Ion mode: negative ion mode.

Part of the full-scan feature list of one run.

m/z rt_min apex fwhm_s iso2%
451.701 18.19 3.1e1 6 -
310.790 18.19 3.0e1 11 -
248.945 18.21 4.4e1 13 -
405.705 18.21 2.3e1 8 -
160.894 18.23 1.0e2 71 -
305.786 18.23 5.8e1 9 -
247.944 18.26 2.2e1 12 -
591.592 18.26 2.0e1 16 -
303.786 18.28 4.2e1 15 -
299.790 18.28 2.7e1 6 -
309.797 18.28 1.8e1 7 -
358.722 18.28 1.8e1 8 -
161.896 18.30 5.7e1 49 -
146.941 18.30 3.3e1 7 -
300.790 18.30 3.0e1 12 -
444.685 18.30 1.9e1 11 -
301.792 18.31 3.4e1 11 -
144.899 18.31 2.1e1 33 -
595.593 18.31 1.8e1 10 -
392.837 18.33 1.8e1 9 -
357.715 18.35 2.5e1 12 -
247.938 18.38 2.2e1 6 -
310.789 18.40 2.2e1 7 -
146.938 18.42 2.3e1 12 -
305.788 18.43 4.8e1 22 -
220.830 18.43 1.8e1 12 -
248.940 18.47 4.6e1 16 -
310.778 18.47 2.2e1 8 -
246.937 18.48 4.1e1 38 -
301.794 18.50 2.8e1 15 -
422.748 18.50 2.1e1 6 -
394.838 18.50 1.9e1 12 -
248.944 18.55 3.9e1 6 -
250.945 18.59 4.6e1 51 -
144.896 18.62 2.4e1 10 -
310.788 18.64 2.3e1 9 -
248.939 18.65 5.0e1 14 -
306.788 18.65 3.5e1 19 -
302.790 18.72 4.1e1 11 -
301.788 18.76 2.9e1 10 -
146.898 18.77 3.1e1 44 -
247.941 18.77 2.0e1 23 -
302.785 18.79 3.7e1 21 -
140.900 18.79 1.9e1 17 -
352.853 18.86 2.1e1 7 -
246.936 18.94 4.1e1 9 -
306.791 18.96 3.6e1 7 -
300.796 18.99 2.3e1 9 -
394.832 19.03 1.8e1 12 -
306.786 19.06 2.9e1 25 -
303.782 19.13 2.1e1 9 -
300.790 19.16 1.8e1 8 -
248.943 19.20 4.3e1 32 -
248.940 19.21 4.7e1 8 -
308.790 19.21 3.2e1 9 -
247.941 19.25 2.0e1 30 -
146.898 19.27 2.3e1 8 -
247.936 19.32 2.2e1 8 -
160.896 19.42 6.2e1 8 -
